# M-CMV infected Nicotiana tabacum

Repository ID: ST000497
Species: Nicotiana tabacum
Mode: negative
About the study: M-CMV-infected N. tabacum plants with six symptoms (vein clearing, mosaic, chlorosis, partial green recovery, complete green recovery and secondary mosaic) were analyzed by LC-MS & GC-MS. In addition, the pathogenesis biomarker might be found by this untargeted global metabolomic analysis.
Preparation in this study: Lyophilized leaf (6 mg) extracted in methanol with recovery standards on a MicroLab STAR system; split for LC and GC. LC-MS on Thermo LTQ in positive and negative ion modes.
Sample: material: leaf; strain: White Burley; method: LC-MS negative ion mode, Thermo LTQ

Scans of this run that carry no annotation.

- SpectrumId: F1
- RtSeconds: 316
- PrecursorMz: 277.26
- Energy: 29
m/z,height
233.12,999
234.17,170

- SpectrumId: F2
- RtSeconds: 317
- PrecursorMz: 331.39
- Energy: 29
m/z,height
313.25,999
314.22,241
331.24,270

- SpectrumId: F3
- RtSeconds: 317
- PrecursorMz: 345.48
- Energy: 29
m/z,height
313.26,999
314.26,241
331.28,307
332.30,77

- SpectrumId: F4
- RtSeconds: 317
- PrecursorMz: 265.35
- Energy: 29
m/z,height
96.69,999

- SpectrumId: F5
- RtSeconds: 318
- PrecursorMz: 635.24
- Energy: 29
m/z,height
533.08,40
551.04,999
575.13,50
593.03,93

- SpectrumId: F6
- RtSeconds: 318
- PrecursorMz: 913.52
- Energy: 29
m/z,height
255.18,62
277.20,277
287.10,67
305.23,50
361.04,52
379.11,999
397.21,604
415.10,76
543.42,51
635.19,944
653.35,417
657.28,964
675.26,386

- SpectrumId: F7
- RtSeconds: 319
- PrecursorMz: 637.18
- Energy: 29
m/z,height
533.05,135
534.09,46
551.18,999
552.15,633
574.96,72
593.02,122
594.09,73

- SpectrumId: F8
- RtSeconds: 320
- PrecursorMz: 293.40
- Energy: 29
m/z,height
124.98,40
136.97,50
138.97,217
139.89,40
153.04,153
189.13,42
191.02,225
192.14,44
193.18,53
203.13,71
220.43,42
221.17,370
224.28,64
229.10,78
231.16,56
235.39,54
236.09,999
237.15,51
245.05,888
246.41,213
247.06,538
248.14,288
249.11,74
275.18,234
276.30,46
291.22,63

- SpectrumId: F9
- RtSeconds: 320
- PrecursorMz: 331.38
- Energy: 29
m/z,height
313.39,999
314.33,194
331.22,263

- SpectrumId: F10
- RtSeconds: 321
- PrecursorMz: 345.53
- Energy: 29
m/z,height
313.31,999
314.29,216
331.31,284
332.33,82

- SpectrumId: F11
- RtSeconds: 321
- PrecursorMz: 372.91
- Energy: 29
m/z,height
311.13,999
341.38,429
354.49,65
355.39,55
359.44,117

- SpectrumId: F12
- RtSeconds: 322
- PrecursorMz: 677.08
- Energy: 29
m/z,height
509.18,48
593.01,999
616.99,46
635.11,73

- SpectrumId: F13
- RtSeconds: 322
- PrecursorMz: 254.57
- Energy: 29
m/z,height
211.19,10
234.23,128
235.42,12
254.33,999

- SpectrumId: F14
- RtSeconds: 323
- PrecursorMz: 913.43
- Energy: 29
m/z,height
277.20,235
287.08,50
305.12,41
361.17,43
379.12,999
397.13,595
415.32,66
543.33,61
635.24,844
653.30,353
657.18,987
674.76,58
675.39,256

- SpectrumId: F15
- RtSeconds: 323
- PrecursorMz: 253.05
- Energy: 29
m/z,height
233.22,205
234.35,999
253.21,595

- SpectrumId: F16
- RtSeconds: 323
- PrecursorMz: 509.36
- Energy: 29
m/z,height
253.26,889
254.29,999

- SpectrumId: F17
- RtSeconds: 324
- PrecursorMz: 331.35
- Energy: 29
m/z,height
313.28,999
314.26,233
331.27,276

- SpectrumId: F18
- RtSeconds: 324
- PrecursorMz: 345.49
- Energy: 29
m/z,height
313.38,999
314.34,208
331.35,294
332.38,71

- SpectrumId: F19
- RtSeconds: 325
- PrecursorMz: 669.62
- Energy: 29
m/z,height
243.04,55
255.25,121
261.14,99
431.26,999
432.28,178
499.34,563
500.44,123

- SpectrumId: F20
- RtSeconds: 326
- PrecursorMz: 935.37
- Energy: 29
m/z,height
277.23,228
379.16,425
397.10,276
657.28,999
675.35,315

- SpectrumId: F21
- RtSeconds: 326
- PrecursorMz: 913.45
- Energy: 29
m/z,height
255.12,55
277.20,238
287.13,40
301.04,47
305.03,41
379.19,999
397.20,523
415.30,58
542.38,61
543.29,103
635.29,891
653.39,338
657.28,852
674.86,96
675.46,175
893.56,90

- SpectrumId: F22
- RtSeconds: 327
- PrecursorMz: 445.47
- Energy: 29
m/z,height
190.96,129
295.22,49
313.32,999
314.28,209
331.28,194
332.36,55
415.45,400
416.43,131
427.35,152
428.51,52

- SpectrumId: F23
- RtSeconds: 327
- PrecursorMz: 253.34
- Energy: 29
m/z,height
82.75,49
160.89,54
178.93,74
234.44,196
235.10,999
236.18,170
253.28,490

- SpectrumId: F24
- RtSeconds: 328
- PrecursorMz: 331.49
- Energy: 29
m/z,height
313.27,999
314.26,228
331.29,270

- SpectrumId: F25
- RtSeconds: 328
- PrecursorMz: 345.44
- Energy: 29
m/z,height
313.33,999
314.28,238
331.27,318
332.22,88

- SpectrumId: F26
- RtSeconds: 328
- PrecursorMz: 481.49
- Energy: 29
m/z,height
245.07,207
253.13,67
409.30,999
410.37,188

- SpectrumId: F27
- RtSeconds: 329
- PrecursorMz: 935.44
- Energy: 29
m/z,height
277.27,231
379.10,445
397.11,297
415.25,44
657.18,999
675.24,323

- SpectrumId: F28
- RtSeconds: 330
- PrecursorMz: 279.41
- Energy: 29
m/z,height
234.17,151
235.06,44
248.05,62
260.11,65
261.17,999
262.31,203
276.19,150
279.31,46

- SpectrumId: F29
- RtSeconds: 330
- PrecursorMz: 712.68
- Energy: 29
m/z,height
271.20,106
532.56,999
533.63,277
550.49,476
551.50,150

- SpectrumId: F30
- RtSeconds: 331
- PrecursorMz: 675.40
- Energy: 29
m/z,height
235.02,54
305.18,57
397.15,999
415.17,288

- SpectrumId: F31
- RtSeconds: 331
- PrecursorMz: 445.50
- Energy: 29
m/z,height
190.88,119
295.28,54
313.20,999
314.26,199
331.29,205
332.34,45
415.33,359
416.33,132
427.33,137
428.42,45

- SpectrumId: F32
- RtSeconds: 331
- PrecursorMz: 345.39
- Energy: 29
m/z,height
313.27,999
314.32,228
331.36,301
332.36,66

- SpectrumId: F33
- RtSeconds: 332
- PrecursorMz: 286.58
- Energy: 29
m/z,height
138.82,67
148.94,378
151.21,59
162.92,32
199.11,54
203.00,36
205.15,42
217.36,59
219.09,31
226.99,52
231.13,59
239.20,521
240.29,73
242.95,79
245.17,152
255.25,48
265.43,135
266.33,639
267.27,194
269.24,283
271.28,59
286.48,999

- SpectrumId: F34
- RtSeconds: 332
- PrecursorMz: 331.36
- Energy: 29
m/z,height
313.37,999
314.33,225
331.29,268

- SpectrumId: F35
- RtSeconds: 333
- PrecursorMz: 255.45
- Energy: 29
m/z,height
237.22,73
238.19,11
255.19,999

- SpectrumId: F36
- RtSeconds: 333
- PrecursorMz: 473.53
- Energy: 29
m/z,height
205.18,132
206.09,32
267.25,42
416.34,7
443.31,23
444.43,11
457.31,104
458.38,153
459.31,37
473.44,999

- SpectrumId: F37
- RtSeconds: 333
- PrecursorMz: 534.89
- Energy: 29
m/z,height
234.90,91
254.08,239
255.22,695
256.21,67
261.21,90
269.41,70
275.16,207
280.44,245
344.16,61
387.34,215
391.39,133
400.84,130
401.60,96
403.37,999
427.46,66
432.18,67
445.61,69
473.39,819
476.25,62
487.76,88
489.42,167
490.58,102
492.51,63
503.46,151
504.71,216
505.60,115
517.59,261
534.53,90

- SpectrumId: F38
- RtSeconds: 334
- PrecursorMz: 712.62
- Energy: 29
m/z,height
271.25,86
532.53,999
533.54,239
550.64,478
551.62,101

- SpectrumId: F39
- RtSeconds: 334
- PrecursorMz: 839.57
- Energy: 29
m/z,height
559.37,999
560.33,261
561.40,599
562.48,165

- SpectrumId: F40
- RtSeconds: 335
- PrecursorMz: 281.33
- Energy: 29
m/z,height
125.00,36
224.90,48
245.40,63
261.27,56
262.15,160
263.28,747
264.14,199
281.15,999

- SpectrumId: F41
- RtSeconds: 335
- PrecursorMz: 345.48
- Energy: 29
m/z,height
313.21,999
314.20,227
331.28,300
332.23,81

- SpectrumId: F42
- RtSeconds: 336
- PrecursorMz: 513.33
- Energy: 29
m/z,height
253.07,110
277.20,999

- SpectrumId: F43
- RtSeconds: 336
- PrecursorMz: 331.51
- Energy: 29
m/z,height
313.36,999
314.35,203
331.29,264

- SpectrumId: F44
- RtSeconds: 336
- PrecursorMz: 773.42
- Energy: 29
m/z,height
277.07,999
513.23,89
641.68,144

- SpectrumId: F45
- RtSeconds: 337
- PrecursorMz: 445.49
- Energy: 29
m/z,height
190.86,125
295.37,52
313.26,999
314.32,221
331.32,200
332.38,49
415.40,415
416.44,134
427.43,148
428.43,61

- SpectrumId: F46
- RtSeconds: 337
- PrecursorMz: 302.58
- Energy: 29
m/z,height
216.99,61
253.27,73
255.25,161
256.43,93
259.27,133
275.24,999
281.40,58
282.47,350
283.22,141
285.14,448
302.41,389

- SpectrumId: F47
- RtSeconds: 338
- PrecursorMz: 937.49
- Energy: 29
m/z,height
555.24,311
628.36,40
905.56,43
907.55,999
908.55,185

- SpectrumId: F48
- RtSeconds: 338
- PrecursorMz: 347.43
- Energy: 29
m/z,height
313.52,87
314.30,999
315.30,252
332.25,295
333.37,81

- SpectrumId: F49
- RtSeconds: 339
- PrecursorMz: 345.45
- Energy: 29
m/z,height
313.28,999
314.23,215
331.29,299
332.24,74

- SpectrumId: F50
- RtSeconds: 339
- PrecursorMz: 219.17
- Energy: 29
m/z,height
132.89,225
133.99,90
135.04,16
146.93,55
147.98,118
149.03,16
162.05,34
175.98,19
188.98,11
189.97,29
203.05,9
203.96,9
219.06,999

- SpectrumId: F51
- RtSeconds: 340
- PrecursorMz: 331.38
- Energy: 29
m/z,height
313.26,999
314.29,217
331.32,267
